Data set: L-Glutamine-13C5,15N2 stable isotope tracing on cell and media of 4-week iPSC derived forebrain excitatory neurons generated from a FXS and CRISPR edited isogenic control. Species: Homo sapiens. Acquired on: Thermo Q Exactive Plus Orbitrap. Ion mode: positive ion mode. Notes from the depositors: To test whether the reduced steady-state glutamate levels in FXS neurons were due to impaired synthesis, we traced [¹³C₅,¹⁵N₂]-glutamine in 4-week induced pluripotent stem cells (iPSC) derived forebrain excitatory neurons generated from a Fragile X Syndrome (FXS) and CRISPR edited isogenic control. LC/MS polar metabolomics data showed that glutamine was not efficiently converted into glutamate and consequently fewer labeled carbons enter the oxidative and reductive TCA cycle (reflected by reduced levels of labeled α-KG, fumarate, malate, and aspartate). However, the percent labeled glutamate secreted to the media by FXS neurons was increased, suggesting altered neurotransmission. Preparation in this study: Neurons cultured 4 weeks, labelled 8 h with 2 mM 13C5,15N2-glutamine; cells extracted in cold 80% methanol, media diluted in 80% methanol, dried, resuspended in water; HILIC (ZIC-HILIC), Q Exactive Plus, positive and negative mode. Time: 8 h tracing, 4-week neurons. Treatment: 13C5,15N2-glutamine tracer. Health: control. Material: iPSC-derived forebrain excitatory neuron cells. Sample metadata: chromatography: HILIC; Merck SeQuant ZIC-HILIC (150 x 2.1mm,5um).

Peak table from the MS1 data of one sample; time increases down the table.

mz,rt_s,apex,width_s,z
274.057,913,3.2e4,12,-
200.128,914,5.2e4,42,-
206.190,914,3.4e4,14,-
135.081,915,5.3e4,127,-
280.984,917,6.7e4,157,-
209.154,917,5.4e4,78,-
132.150,917,3.3e4,22,-
122.007,918,2.5e5,183,-
284.961,918,5.2e4,12,-
161.999,920,4.5e4,26,-
203.184,920,3.2e4,14,-
167.154,921,4.7e4,40,-
389.345,921,4.7e4,39,-
130.098,921,3.8e4,16,-
90.111,921,3.4e4,17,-
452.880,923,7.3e4,117,-
212.165,923,4.2e4,17,-
201.123,923,3.4e4,12,-
72.082,924,6.5e4,22,-
309.227,924,5.5e4,156,-
241.180,924,4.9e4,87,-
297.242,924,4.5e4,46,-
251.174,927,4.2e4,10,-
141.077,927,3.7e4,17,-
201.973,927,3.4e4,9,-
79.042,928,4.6e4,26,-
256.984,928,4.6e4,56,-
388.181,928,4.5e4,22,-
126.078,928,4.3e4,23,-
179.990,928,4.3e4,33,-
215.158,928,4.3e4,26,-
123.007,928,3.7e4,33,-
221.017,930,6.8e4,128,-
188.092,930,3.7e4,16,-
160.901,930,3.7e4,17,-
125.090,930,3.5e4,9,-
106.053,930,3.1e4,10,-
132.089,930,2.9e4,14,-
375.937,931,9.4e4,79,-
227.201,931,4.5e4,19,-
266.079,931,4.0e4,14,-
75.058,931,3.9e4,27,-
107.086,931,3.9e4,69,-
198.128,931,3.8e4,23,-
141.091,931,3.6e4,10,-
134.073,931,3.5e4,10,-
374.903,933,1.4e5,133,-
286.958,933,5.5e4,65,-
273.960,933,4.5e4,40,-
170.081,933,4.0e4,19,-
185.129,933,3.2e4,12,-
149.096,934,5.0e4,37,-
212.033,934,4.9e4,14,-
173.117,934,3.8e4,12,-
129.139,934,3.7e4,23,-
112.059,934,3.6e4,12,-
112.062,934,3.3e4,10,-
209.165,934,3.3e4,16,-
297.960,936,1.0e5,136,-
182.118,936,5.1e4,38,-
400.244,936,4.9e4,13,-
260.912,936,4.4e4,42,-
251.200,936,3.8e4,17,-
438.841,937,5.4e4,147,-
71.069,937,4.8e4,27,-
195.113,937,3.9e4,13,-
227.164,937,3.0e4,12,-
383.217,939,5.6e4,33,-
135.117,939,5.2e4,48,-
159.100,939,4.2e4,13,-
582.273,939,4.1e4,14,-
197.092,939,4.1e4,12,-
237.196,939,3.3e4,9,-
230.175,940,3.6e4,13,-
314.269,941,5.5e4,118,-
286.310,941,4.6e4,12,-
221.023,941,3.7e4,27,-
123.117,941,3.7e4,36,-
74.098,943,2.2e5,7,-
110.097,943,4.0e4,29,-
198.001,944,5.7e4,130,-
161.082,944,4.3e4,26,-
197.017,946,8.8e4,120,-
240.143,946,4.0e4,17,-
199.169,946,3.9e4,16,-
124.004,946,3.8e4,23,-
165.114,947,4.7e4,12,-
115.076,947,4.5e4,22,-
139.075,947,4.5e4,33,-
79.042,947,4.3e4,13,-
235.181,947,3.9e4,16,-
184.108,949,4.8e4,35,-
219.983,950,6.8e4,89,-
174.149,950,5.0e4,58,-
213.149,950,4.4e4,12,-
218.955,950,4.3e4,14,-
172.146,950,3.7e4,7,-
74.100,951,9.1e4,13,-
284.927,951,5.5e4,27,-
139.062,951,5.3e4,35,-
155.093,951,4.9e4,27,-
284.206,951,4.8e4,20,-
146.926,951,3.7e4,24,-
400.244,953,6.8e4,16,-
187.144,953,5.3e4,108,-
161.999,953,4.7e4,45,-
180.138,953,4.6e4,39,-
183.149,953,3.2e4,13,-
172.112,954,6.8e4,170,-
186.124,954,4.7e4,27,-
170.081,954,4.4e4,13,-
180.113,956,4.3e4,20,-
125.091,956,3.7e4,7,-
188.942,957,7.0e4,186,-
383.217,957,4.8e4,20,-
162.113,957,4.2e4,42,-
173.092,957,4.0e4,29,-
136.950,960,1.1e5,108,-
178.108,960,4.3e4,9,-
71.069,960,4.3e4,19,-
202.922,962,1.9e5,97,-
195.113,962,4.0e4,7,-
373.322,962,3.4e4,16,-
117.139,963,5.1e4,35,-
205.108,963,4.5e4,9,-
230.175,963,3.7e4,14,-
254.175,964,5.4e4,37,-
186.944,966,4.5e5,181,-
162.929,966,7.6e4,189,-
160.965,966,7.2e4,52,-
133.101,966,5.2e4,137,-
180.964,966,4.9e4,10,-
209.165,966,3.5e4,13,-
296.926,967,1.2e5,50,-
99.075,967,5.0e4,30,-
171.077,967,4.5e4,17,-
165.077,969,6.8e4,45,-
117.091,969,6.0e4,118,-
165.113,969,5.4e4,14,-
273.960,969,4.4e4,12,-
112.059,969,4.0e4,14,-
196.108,969,3.7e4,19,-
187.945,972,5.4e4,74,-
184.108,973,5.5e4,12,-
127.062,973,5.5e4,19,-
123.075,973,5.2e4,35,-
192.102,973,5.0e4,79,-
154.061,973,5.0e4,16,-
144.928,974,5.7e5,181,-
130.106,974,5.0e4,32,-
160.901,974,4.1e4,9,-
237.196,974,4.0e4,9,-
185.117,974,4.0e4,17,-
95.061,976,5.7e5,169,-
164.930,976,1.1e5,186,-
429.279,976,4.4e4,17,-
185.129,977,5.3e4,36,-
146.926,977,4.7e4,14,-
111.075,977,4.6e4,13,-
227.164,977,4.5e4,16,-
78.956,979,5.5e4,30,-
200.165,979,4.8e4,25,-
191.180,979,4.8e4,10,-
226.180,980,3.8e4,6,-
177.113,982,5.4e4,149,-
214.144,983,4.5e4,13,-
242.914,985,5.3e4,9,-
71.069,985,4.5e4,9,-
